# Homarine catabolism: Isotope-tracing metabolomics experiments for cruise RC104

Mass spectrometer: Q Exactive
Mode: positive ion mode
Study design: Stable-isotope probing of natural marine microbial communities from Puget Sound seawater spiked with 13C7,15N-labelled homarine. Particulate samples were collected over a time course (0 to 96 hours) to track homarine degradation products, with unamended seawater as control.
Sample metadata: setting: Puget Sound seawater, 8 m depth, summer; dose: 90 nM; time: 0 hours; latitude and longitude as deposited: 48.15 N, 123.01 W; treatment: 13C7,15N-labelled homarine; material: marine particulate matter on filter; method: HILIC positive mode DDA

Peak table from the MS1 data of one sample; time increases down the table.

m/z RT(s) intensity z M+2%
90.0555 720 2.2e5 1 -
84.0119 723 5.4e4 - -
87.0446 724 1.0e5 - -
104.0709 726 1.0e6 1 -
86.0606 726 1.5e5 - -
135.0475 727 5.2e5 - -
118.0865 727 1.8e5 - -
132.1020 727 1.3e5 - -
129.0659 727 7.6e4 - -
138.0549 727 4.6e4 - -
216.0631 728 1.4e5 1 -
175.0713 730 1.5e5 1 -
106.0502 730 8.5e4 - -
211.0563 731 1.2e5 1 -
154.0742 731 7.0e4 - -
123.0490 731 4.9e4 - -
148.0603 733 4.2e6 1 1
130.0499 733 8.3e5 1 -
84.0449 733 4.9e5 1 -
102.0553 733 1.5e5 - -
252.0827 733 1.3e5 1 -
149.0574 733 1.1e5 1 -
76.0399 733 1.1e5 - -
153.0771 733 1.1e5 - -
227.0338 733 5.6e4 - -
180.0617 734 4.8e4 - -
104.1073 735 3.0e5 - -
167.0677 741 6.1e4 - -
336.0956 742 6.4e4 - -
82.0143 744 3.2e5 - -
162.0760 744 6.2e4 - -
261.1079 745 5.7e4 - -
176.1029 746 7.2e4 - -
184.0733 748 1.0e6 1 -
135.0474 749 5.0e5 - -
118.0864 749 2.0e5 - -
132.1019 749 1.3e5 - -
129.0659 749 7.8e4 - -
159.0764 749 6.9e4 - -
138.0549 749 5.1e4 - -
122.0065 752 1.6e5 - -
240.9980 757 4.5e4 - -
134.0448 761 1.1e5 - -
73.5324 761 5.0e4 - -
83.0151 764 4.4e4 - -
182.0314 770 1.5e5 1 -
98.9846 770 5.4e4 - -
173.0209 770 4.4e4 - -
434.1866 778 5.2e4 1 -
166.0461 784 7.9e5 - -
166.0461 793 7.6e5 - -
155.9818 794 1.7e5 - -
318.1118 801 9.8e4 - -
95.0496 803 4.5e4 - -
339.2639 804 5.1e4 - -
259.1473 806 1.3e5 - -
104.0709 807 2.0e5 - -
143.0107 807 6.5e4 - -
180.0443 821 3.6e5 - -
95.0496 828 4.4e4 - -
116.0021 830 8.4e4 - -
237.9872 840 6.6e4 - -
195.9743 840 4.8e4 - -
197.0084 841 3.7e5 - -
231.9828 844 9.7e4 - -
140.0212 845 1.1e5 - -
166.0461 847 7.8e5 - -
122.0065 847 1.6e5 - -
165.0640 848 6.4e4 - -
199.0059 851 5.3e4 - -
95.0496 854 4.4e4 - -
348.9670 862 6.1e4 - -
204.9947 862 5.5e4 - -
95.0495 862 4.3e4 - -
60.0645 869 1.2e5 - -
144.9821 871 1.1e5 - -
317.9908 872 5.6e5 1 2
333.9682 872 2.1e5 - -
407.9356 872 1.0e5 - -
249.0210 872 6.0e4 - -
260.0010 873 7.0e5 - -
481.9031 873 2.2e5 - -
294.9748 873 1.8e5 - -
102.0342 873 1.8e5 - -
822.9909 873 1.7e5 1 36
596.8970 873 1.4e5 - -
252.9768 873 1.1e5 - -
245.0270 873 1.1e5 - -
232.9907 873 9.1e4 - -
222.0083 873 6.7e4 1 -
134.0270 873 5.8e4 - -
460.9824 873 5.3e4 - -
133.0277 874 8.5e6 1 4
248.0214 874 4.7e6 1 9
202.9970 874 1.9e6 1 13
276.9643 874 1.2e6 1 14
465.9255 874 1.2e6 1 26
363.0152 874 1.1e6 - -
230.9950 874 9.2e5 - -
593.0031 874 8.5e5 1 21
478.0092 874 7.3e5 1 16
707.9970 874 5.2e5 1 25
292.9417 874 4.7e5 - -
218.9745 874 4.5e5 1 5
695.9133 874 3.5e5 1 37
810.9070 874 1.6e5 1 43
365.0111 874 1.6e5 - -
111.0394 874 1.4e5 - -
60.0451 874 1.4e5 - -
368.9422 874 1.2e5 1 21
82.5376 874 1.2e5 - -
236.9851 874 1.1e5 - -
420.9009 874 7.6e4 1 -
575.9765 874 6.8e4 - -
494.8684 874 6.7e4 - -
367.9581 874 6.0e4 - -
264.0133 874 5.3e4 - -
391.9580 876 9.5e5 1 22
221.0075 876 5.5e5 1 13
350.9315 876 4.8e5 1 21
580.9194 876 4.7e5 1 34
366.9091 876 3.2e5 1 15
94.5459 876 2.1e5 - -
203.9979 876 2.0e5 1 6
94.5472 876 1.6e5 - -
137.9831 876 1.4e5 - -
134.0248 876 5.9e4 - -
293.9907 876 5.3e4 - -
294.9376 876 5.3e4 - -
161.9704 876 5.0e4 - -
483.8987 876 4.8e4 - -
95.0495 876 4.6e4 - -
60.0581 876 4.5e4 - -
244.0235 877 2.6e6 1 12
711.8908 877 9.2e4 - -
261.0043 877 4.4e4 - -
122.5473 878 1.2e5 - -
319.9878 878 1.0e5 - -
262.0340 878 6.8e4 1 18
73.5324 878 6.3e4 - -
384.9339 884 5.6e4 1 34
204.9948 885 2.1e5 - -
95.0495 885 6.5e4 - -
215.0807 895 5.7e4 - -
284.0033 899 5.6e4 1 -
224.9789 902 7.6e4 - -
95.0495 925 5.2e4 - -
95.0495 930 4.9e4 - -
95.0496 940 6.9e4 - -
95.0496 949 6.1e4 - -
84.0119 954 5.9e4 - -
122.0065 963 1.6e5 - -
73.5324 971 4.4e4 - -
166.0709 973 4.8e4 - -
95.0495 977 6.1e4 - -
165.0639 994 4.9e4 - -
62.0608 1004 1.1e5 - -
95.0496 1016 6.6e4 - -
135.0474 1019 6.6e4 - -
198.0092 1019 4.6e4 - -
165.0640 1029 5.3e4 - -
166.0709 1030 5.4e4 - -
95.0496 1039 7.4e4 - -
95.0496 1044 6.9e4 - -
95.0496 1050 7.7e4 - -
95.0496 1057 7.5e4 - -
95.0496 1069 7.6e4 - -
95.0496 1090 8.2e4 - -
95.0495 1097 8.1e4 - -
165.0639 1107 5.2e4 - -
95.0496 1114 9.0e4 - -
165.0639 1118 5.6e4 - -
95.0496 1126 9.9e4 - -
147.1127 1126 5.1e4 - -
165.0640 1130 4.5e4 - -
95.0496 1154 1.0e5 - -
165.0640 1161 4.6e4 - -
95.0496 1164 1.1e5 - -
84.0119 1176 6.3e4 - -
175.1189 1177 2.5e5 - -
165.0640 1194 5.0e4 - -
165.0639 1207 4.3e4 - -
95.0496 1210 1.3e5 - -
194.0845 1211 4.5e4 - -
84.0119 1215 6.6e4 - -
95.0496 1237 1.4e5 - -
82.5376 1240 1.3e5 - -
95.0496 1247 1.4e5 - -
237.9872 1254 7.5e4 - -
122.0065 1275 1.8e5 - -
165.0639 1276 4.5e4 - -
95.0496 1282 1.5e5 - -
115.1232 1282 5.0e4 - -
95.0495 1286 1.7e5 - -
195.9743 1295 5.2e4 - -
194.0845 1309 4.4e4 - -
165.0639 1313 4.7e4 - -
95.0495 1319 1.6e5 - -
276.1956 1322 3.2e5 - -
95.0443 1322 1.7e5 - -
